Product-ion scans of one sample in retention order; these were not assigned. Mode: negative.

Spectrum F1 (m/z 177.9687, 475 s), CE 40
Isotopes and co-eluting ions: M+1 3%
m/z (Th)	Abundance
59.0140	999
90.9238	39
91.9213	24
91.9313	32

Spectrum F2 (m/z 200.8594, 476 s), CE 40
m/z (Th)	Abundance
59.0141	219
99.9261	999
100.9262	35
200.8597	719

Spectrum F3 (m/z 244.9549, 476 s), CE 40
m/z (Th)	Abundance
81.0574	131
142.9257	999
143.9260	141
244.9559	476

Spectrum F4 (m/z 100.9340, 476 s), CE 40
m/z (Th)	Abundance
55.8952	40
100.9340	999

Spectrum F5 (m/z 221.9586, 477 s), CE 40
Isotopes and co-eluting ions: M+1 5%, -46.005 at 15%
m/z (Th)	Abundance
59.0140	999
65.3919	162
65.8540	160
90.5414	154
131.2953	169
131.5394	155
172.0324	169
177.9677	453
200.2852	159

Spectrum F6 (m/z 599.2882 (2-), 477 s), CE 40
m/z (Th)	Abundance
92.6232	302
93.1185	306
102.0570	325
104.9533	320
128.0357	853
146.0462	369
246.2995	355
324.6417	310
577.2745	999
599.2909	836
875.2317	359

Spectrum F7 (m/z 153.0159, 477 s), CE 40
m/z (Th)	Abundance
95.5957	54
120.8974	65
133.0097	999
139.4713	67
153.0158	175

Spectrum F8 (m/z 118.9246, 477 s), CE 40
m/z (Th)	Abundance
62.0890	11
99.9257	28
101.9242	77
101.9307	21
118.9248	999

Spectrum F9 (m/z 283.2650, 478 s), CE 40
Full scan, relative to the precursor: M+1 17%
m/z (Th)	Abundance
70.8155	11
283.2650	999

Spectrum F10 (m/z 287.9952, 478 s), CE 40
m/z (Th)	Abundance
59.0140	999
98.9083	275
119.1579	303
134.0915	241
164.0528	238

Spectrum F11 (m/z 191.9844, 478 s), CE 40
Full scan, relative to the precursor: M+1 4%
m/z (Th)	Abundance
59.0140	999
91.9312	22
107.9264	66
123.2641	22
125.1792	26

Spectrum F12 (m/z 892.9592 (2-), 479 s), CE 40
m/z (Th)	Abundance
128.0359	362
149.4610	266
152.1788	282
165.6324	249
320.7172	319
870.9371	763
871.4399	757
871.9556	591
892.9556	999
1053.1952	257
1575.1333	316

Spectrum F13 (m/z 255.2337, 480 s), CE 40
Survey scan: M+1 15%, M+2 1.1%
m/z (Th)	Abundance
255.1708	5
255.2337	999
255.2996	9
255.3087	7

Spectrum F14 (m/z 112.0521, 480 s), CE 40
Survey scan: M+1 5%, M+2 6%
m/z (Th)	Abundance
77.0319	34
99.9978	33
112.0520	999

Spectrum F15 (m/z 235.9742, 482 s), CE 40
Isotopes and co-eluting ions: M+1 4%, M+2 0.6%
m/z (Th)	Abundance
59.0140	999
191.9845	82
208.9512	26
235.9741	44

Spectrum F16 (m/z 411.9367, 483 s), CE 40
m/z (Th)	Abundance
56.7181	341
59.0138	999
88.6617	316
101.1424	405
235.9744	471

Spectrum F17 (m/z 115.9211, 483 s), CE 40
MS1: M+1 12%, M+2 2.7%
m/z (Th)	Abundance
99.9261	419
100.9264	12
115.9210	999

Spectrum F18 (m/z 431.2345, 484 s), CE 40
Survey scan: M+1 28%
m/z (Th)	Abundance
73.0731	583
77.9130	421
140.8961	494
145.0984	796
343.0267	585
431.2327	999

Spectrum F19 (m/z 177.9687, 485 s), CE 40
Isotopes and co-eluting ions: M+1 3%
m/z (Th)	Abundance
59.0141	999
90.9240	36
91.9213	21
91.9313	21
151.9533	45

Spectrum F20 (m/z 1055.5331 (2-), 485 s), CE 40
m/z (Th)	Abundance
196.6560	183
244.7651	193
328.5402	208
339.1607	221
361.4877	203
557.4062	202
712.4000	192
890.6349	232
1033.0184	205
1055.5312	999

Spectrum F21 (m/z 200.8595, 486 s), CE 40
m/z (Th)	Abundance
59.0141	198
99.9261	999
100.9261	30
200.8597	703

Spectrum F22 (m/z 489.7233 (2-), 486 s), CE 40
m/z (Th)	Abundance
86.7357	652
112.2176	670
134.5242	691
157.9188	712
162.1114	683
168.0307	686
214.8267	630
271.0038	598
284.7850	673
354.8260	696
409.1593	778
443.9409	821
676.1279	999

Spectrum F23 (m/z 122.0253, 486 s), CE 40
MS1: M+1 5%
m/z (Th)	Abundance
66.0350	528
94.0301	985
122.0250	999

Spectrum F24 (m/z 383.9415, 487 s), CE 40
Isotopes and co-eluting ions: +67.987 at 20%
m/z (Th)	Abundance
51.0381	202
59.0140	999
80.9738	179
96.0157	175
119.1382	195
177.9688	193
207.9803	239
219.2624	257
235.9750	457
290.9293	214
320.2597	194

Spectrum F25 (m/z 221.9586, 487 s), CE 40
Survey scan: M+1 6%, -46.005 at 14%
m/z (Th)	Abundance
59.0141	999
177.9683	625
192.8543	180

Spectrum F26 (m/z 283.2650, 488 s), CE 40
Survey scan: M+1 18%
m/z (Th)	Abundance
283.1911	11
283.2065	6
283.2650	999
283.3425	6
283.3556	9

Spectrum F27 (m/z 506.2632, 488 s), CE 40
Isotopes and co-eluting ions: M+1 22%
m/z (Th)	Abundance
56.0048	307
64.0134	266
187.1503	291
254.1401	309
471.2241	999

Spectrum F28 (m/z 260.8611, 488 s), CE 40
m/z (Th)	Abundance
130.0181	999
131.0142	253
142.9256	792
166.1551	189
242.8496	384
244.1880	246
260.8611	391

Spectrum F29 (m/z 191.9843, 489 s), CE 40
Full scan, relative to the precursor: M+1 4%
m/z (Th)	Abundance
59.0140	999
107.9267	61
116.7595	20

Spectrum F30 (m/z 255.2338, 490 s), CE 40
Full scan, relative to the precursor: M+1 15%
m/z (Th)	Abundance
163.9144	5
255.2337	999

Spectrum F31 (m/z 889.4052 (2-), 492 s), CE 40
m/z (Th)	Abundance
175.1484	451
181.0989	425
402.2147	593
749.0529	447
880.3970	831
880.8937	743
889.4026	999
1491.5033	531

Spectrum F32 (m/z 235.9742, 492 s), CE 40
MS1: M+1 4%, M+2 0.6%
m/z (Th)	Abundance
59.0140	999
191.9845	77
208.9511	29
235.9741	54

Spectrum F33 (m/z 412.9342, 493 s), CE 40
m/z (Th)	Abundance
59.0141	999
101.1399	539
172.9531	551
235.9755	574
302.2850	924

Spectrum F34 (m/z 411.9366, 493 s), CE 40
m/z (Th)	Abundance
55.2795	307
59.0140	999
59.5343	379
100.9868	308
235.9746	342

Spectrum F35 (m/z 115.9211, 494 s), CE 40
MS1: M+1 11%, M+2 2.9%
m/z (Th)	Abundance
99.9261	404
100.9264	11
115.9210	999

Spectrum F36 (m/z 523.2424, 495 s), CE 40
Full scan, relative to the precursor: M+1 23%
m/z (Th)	Abundance
61.0222	499
119.0504	999
130.0871	533
180.1511	506
479.2129	777

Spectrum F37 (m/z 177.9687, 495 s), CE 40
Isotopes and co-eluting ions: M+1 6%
m/z (Th)	Abundance
59.0140	999
90.9237	36
91.9217	22

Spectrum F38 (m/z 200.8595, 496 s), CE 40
m/z (Th)	Abundance
59.0140	170
99.9261	999
100.9263	37
200.8597	686

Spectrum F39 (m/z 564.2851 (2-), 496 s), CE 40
m/z (Th)	Abundance
114.8063	306
125.0373	305
128.0359	887
130.0879	774
197.1303	395
230.4530	292
241.1201	999
243.1104	379
302.2961	638
340.5005	290
455.4037	393
540.2758	324
564.2802	723
762.9956	307

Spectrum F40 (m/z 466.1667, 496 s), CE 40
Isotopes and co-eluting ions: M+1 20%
m/z (Th)	Abundance
101.9347	455
102.1261	457
127.0514	839
128.0358	660
241.0643	619
275.1051	999
323.2653	581
356.6966	476

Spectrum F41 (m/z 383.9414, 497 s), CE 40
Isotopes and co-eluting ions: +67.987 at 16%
m/z (Th)	Abundance
58.3739	179
59.0140	999
75.5133	183
79.1467	183
131.2699	182
207.9798	283
235.9743	481

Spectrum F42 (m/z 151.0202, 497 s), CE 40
m/z (Th)	Abundance
80.9746	113
91.9885	126
118.9000	298
131.0149	788
132.0133	386
136.0168	999
151.0228	115

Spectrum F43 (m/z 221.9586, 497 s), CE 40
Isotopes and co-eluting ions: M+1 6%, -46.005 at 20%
m/z (Th)	Abundance
59.0141	999
151.9520	205
177.9687	625
192.1325	193

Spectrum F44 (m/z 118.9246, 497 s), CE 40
m/z (Th)	Abundance
74.9752	9
76.9323	9
80.9751	10
98.0307	9
99.9263	21
101.9242	86
118.9247	999

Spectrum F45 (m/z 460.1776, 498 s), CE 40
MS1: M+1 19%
m/z (Th)	Abundance
80.0809	653
306.0753	999
310.1210	603
314.6912	641

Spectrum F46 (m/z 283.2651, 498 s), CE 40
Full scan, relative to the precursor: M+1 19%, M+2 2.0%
m/z (Th)	Abundance
283.2063	6
283.2649	999
283.3029	8
283.3426	12

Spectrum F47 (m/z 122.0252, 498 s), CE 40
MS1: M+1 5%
m/z (Th)	Abundance
66.0351	425
83.0660	90
94.0301	999
107.9613	87
122.0253	944

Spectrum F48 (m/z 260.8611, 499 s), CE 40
m/z (Th)	Abundance
129.0214	311
130.0174	999
131.0143	198
142.9254	657
260.8623	266

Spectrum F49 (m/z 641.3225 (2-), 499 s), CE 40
m/z (Th)	Abundance
89.2842	584
131.0827	999
151.2272	618
156.0102	602
596.8655	609
632.8203	803

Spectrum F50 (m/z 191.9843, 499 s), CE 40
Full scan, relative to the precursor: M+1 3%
m/z (Th)	Abundance
59.0140	999
107.9267	53
134.3494	23
156.0165	21

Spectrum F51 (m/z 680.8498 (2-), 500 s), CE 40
m/z (Th)	Abundance
97.4920	616
168.4230	670
180.9859	750
205.9573	683
221.6414	754
240.2762	728
613.3153	997
627.8140	999
659.3334	888
680.8521	854
784.3215	799
918.2517	839
1255.2292	709

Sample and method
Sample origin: Mus musculus
Mass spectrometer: Thermo Q Exactive HF hybrid Orbitrap
Preparation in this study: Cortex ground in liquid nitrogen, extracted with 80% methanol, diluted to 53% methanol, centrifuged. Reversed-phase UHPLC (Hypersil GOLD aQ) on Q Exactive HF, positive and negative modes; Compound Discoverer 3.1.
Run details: material: anterior cingulate cortex; genotype: FMR1 knockout; sample source: Anterior Cingulate Cortex
Project: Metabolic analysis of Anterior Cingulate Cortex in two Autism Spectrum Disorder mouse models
